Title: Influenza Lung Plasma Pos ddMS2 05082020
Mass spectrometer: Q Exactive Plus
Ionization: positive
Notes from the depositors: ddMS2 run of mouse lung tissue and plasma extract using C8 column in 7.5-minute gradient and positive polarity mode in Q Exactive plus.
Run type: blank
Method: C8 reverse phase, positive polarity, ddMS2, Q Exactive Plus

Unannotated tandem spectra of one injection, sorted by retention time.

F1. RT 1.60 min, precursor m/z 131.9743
# m/z Intensity
69.0706 3
70.9298 3
72.9380 2
78.9978 5
80.9935 5
86.0605 2
86.0970 61
90.9038 26
97.0081 11
99.0038 52
104.0093 3
108.9140 2
122.0195 100

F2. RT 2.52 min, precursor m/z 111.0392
# m/z Intensity
78.9994 4
88.0048 100
97.0101 66
106.0154 5

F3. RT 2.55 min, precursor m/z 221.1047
# m/z Intensity
55.0550 37
58.0659 41
67.0552 36
81.0707 50
84.0813 40
90.0375 100
90.9773 47
91.0550 32
93.0705 32
95.0859 49
105.0704 39
107.0492 28
107.0860 28
109.0642 25
112.1124 48
119.0861 47
133.1013 33
133.9793 27
136.0888 26
149.0970 30
163.1117 47
164.0523 47

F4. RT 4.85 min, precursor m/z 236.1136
# m/z Intensity
59.0587 2
67.0548 6
71.0638 6
125.0156 100
128.0621 2
141.0101 3
151.0305 6
152.0261 9
154.0776 4
163.0312 16
165.0101 5
179.0624 33
189.0467 5
202.0313 2
207.0576 30
220.0892 36

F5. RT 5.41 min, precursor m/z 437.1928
# m/z Intensity
75.9529 3
390.0665 3
437.1906 100

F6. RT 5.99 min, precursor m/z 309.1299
# m/z Intensity
59.0499 3
59.9310 4
72.9378 5
84.9601 2
110.1456 3
113.9641 15
131.9745 4
134.0945 2
141.9583 7
146.0056 2
149.9407 2
159.9695 12
172.9048 3
193.1616 2
257.8762 4
280.8927 3
285.8418 4
309.1310 100

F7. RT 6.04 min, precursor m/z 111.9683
# m/z Intensity
70.9425 6
79.9973 5
88.0048 10
89.0025 100
97.0100 6
98.0078 64
100.0134 3
107.0126 3

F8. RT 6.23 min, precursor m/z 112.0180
# m/z Intensity
56.9656 2
70.9425 10
77.0135 2
79.9973 4
88.0047 5
88.9530 3
89.0025 100
97.0101 3
98.0078 69
101.0114 2
107.0131 4
112.0183 4

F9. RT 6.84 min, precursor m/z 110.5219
# m/z Intensity
56.9656 2
72.9378 5
77.9994 11
87.0046 100
88.0048 36
90.9482 3
96.0099 12
97.0100 19

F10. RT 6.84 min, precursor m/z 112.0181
# m/z Intensity
70.9425 37
79.9970 3
84.0815 2
88.0048 5
88.9529 16
89.0025 100
97.0101 3
98.0078 64
106.9636 2
107.0130 4

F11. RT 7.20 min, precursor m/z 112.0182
# m/z Intensity
56.9656 2
68.0503 2
70.9425 28
79.9971 3
84.0449 2
84.0815 4
88.0047 7
88.9530 15
89.0026 100
95.0244 4
97.0100 3
98.0078 65
106.9635 2
107.0130 4

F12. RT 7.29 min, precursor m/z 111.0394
# m/z Intensity
55.0551 2
56.9656 9
60.0452 6
78.9994 4
79.0186 3
83.0610 3
87.0047 6
88.0048 100
97.0101 61
106.0154 4

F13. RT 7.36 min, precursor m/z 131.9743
# m/z Intensity
69.0708 2
72.9380 3
78.9978 4
80.9935 6
86.0607 2
86.0971 51
87.0450 2
90.9039 35
97.0080 10
99.0038 50
104.0091 3
107.9509 3
108.9143 3
122.0196 100
126.9245 2
126.9618 2
